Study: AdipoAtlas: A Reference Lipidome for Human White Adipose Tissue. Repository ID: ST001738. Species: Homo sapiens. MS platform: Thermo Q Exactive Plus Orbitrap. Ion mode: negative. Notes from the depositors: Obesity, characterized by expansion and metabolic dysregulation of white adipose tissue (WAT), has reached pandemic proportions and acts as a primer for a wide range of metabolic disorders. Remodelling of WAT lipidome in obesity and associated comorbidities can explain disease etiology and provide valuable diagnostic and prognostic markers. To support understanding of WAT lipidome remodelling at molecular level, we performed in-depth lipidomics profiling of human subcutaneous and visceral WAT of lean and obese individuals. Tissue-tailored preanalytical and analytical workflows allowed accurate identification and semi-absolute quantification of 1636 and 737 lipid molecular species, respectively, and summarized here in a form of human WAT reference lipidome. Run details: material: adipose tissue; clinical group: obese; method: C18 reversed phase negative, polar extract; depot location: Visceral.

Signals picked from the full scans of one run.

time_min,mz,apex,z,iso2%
27.48,390.891,1.5e5,-,-
27.48,526.866,1.1e5,-,-
27.48,666.842,1.1e5,-,-
27.48,128.959,7.4e4,-,-
27.48,379.930,4.7e4,-,-
27.48,476.921,4.6e4,-,-
27.48,860.787,4.5e4,-,-
27.49,430.928,3.6e5,1,-
27.49,114.988,3.5e5,1,13
27.49,254.917,2.4e5,-,-
27.49,227.967,2.4e5,1,-
27.49,322.904,2.3e5,-,-
27.49,458.879,1.3e5,-,-
27.49,295.953,1.3e5,-,-
27.49,164.947,9.5e4,-,-
27.49,354.909,5.9e4,-,-
27.49,764.848,4.8e4,-,-
27.49,356.887,4.2e4,-,-
27.49,334.897,4.0e4,-,-
27.49,870.803,3.8e4,-,-
27.50,159.979,4.8e5,1,-
27.50,130.983,2.8e5,1,17
27.50,186.929,2.1e5,-,-
27.50,368.889,1.8e5,-,-
27.50,598.854,1.4e5,-,-
27.50,530.867,1.4e5,-,-
27.50,628.873,1.3e5,1,-
27.50,462.879,1.2e5,-,-
27.50,588.837,1.2e5,-,-
27.50,656.824,9.5e4,-,-
27.50,148.949,9.2e4,-,-
27.50,284.924,7.7e4,-,-
27.50,696.861,7.2e4,-,-
27.50,363.774,6.3e4,-,-
27.50,848.812,5.6e4,-,-
27.50,175.968,4.8e4,-,-
27.50,288.900,4.7e4,-,-
27.50,724.813,4.7e4,-,-
27.50,361.776,4.7e4,-,-
27.50,922.756,4.2e4,-,-
27.50,218.934,4.1e4,-,-
27.50,916.799,3.8e4,-,-
27.50,368.897,3.6e4,-,-
27.50,164.935,3.5e4,-,-
27.51,138.860,3.4e5,-,-
27.51,560.886,2.2e5,1,-
27.51,712.838,1.7e5,1,-
27.51,452.862,1.5e5,-,-
27.51,394.892,1.3e5,-,-
27.51,520.849,1.2e5,-,-
27.51,300.902,1.2e5,-,-
27.51,780.825,1.0e5,1,-
27.51,216.937,9.8e4,-,-
27.51,660.825,8.5e4,-,-
27.51,408.933,8.1e4,1,-
27.51,370.886,6.9e4,-,-
27.51,300.909,5.2e4,-,-
27.51,758.831,5.1e4,-,-
27.51,243.956,4.9e4,-,-
27.51,498.855,4.9e4,-,-
27.51,728.812,4.8e4,-,-
27.51,786.782,4.7e4,-,-
27.51,382.911,4.6e4,-,-
27.51,436.884,4.6e4,-,-
27.51,225.796,4.2e4,-,-
27.51,395.908,3.9e4,-,-
27.51,340.946,3.8e4,-,-
27.51,365.771,3.8e4,-,-
27.51,302.899,3.7e4,-,-
27.51,854.769,3.7e4,-,-
27.52,576.863,6.7e5,1,-
27.52,424.911,4.2e5,1,16
27.52,136.862,3.7e5,-,-
27.52,644.851,3.7e5,1,-
27.52,492.898,2.9e5,1,14
27.52,316.887,2.2e5,-,-
27.52,384.875,1.8e5,-,-
27.52,524.850,1.2e5,-,-
27.52,498.847,1.1e5,-,-
27.52,650.807,9.3e4,-,-
27.52,592.837,8.7e4,-,-
27.52,174.951,8.6e4,-,-
27.52,690.843,8.5e4,-,-
27.52,566.834,6.8e4,-,-
27.52,718.795,6.6e4,-,-
27.52,246.936,6.5e4,-,-
27.52,221.800,6.0e4,-,-
27.52,223.798,5.5e4,-,-
27.52,512.869,5.1e4,-,-
27.52,430.867,4.9e4,-,-
27.52,169.833,4.3e4,-,-
27.52,170.833,3.6e4,-,-
27.52,180.862,3.5e4,-,-
27.53,356.924,4.9e5,1,13
27.53,272.959,4.4e5,1,31
27.53,554.869,2.9e5,1,16
27.53,706.821,2.5e5,1,-
27.53,514.832,2.0e5,-,-
27.53,238.756,1.8e5,-,-
27.53,582.820,1.7e5,-,-
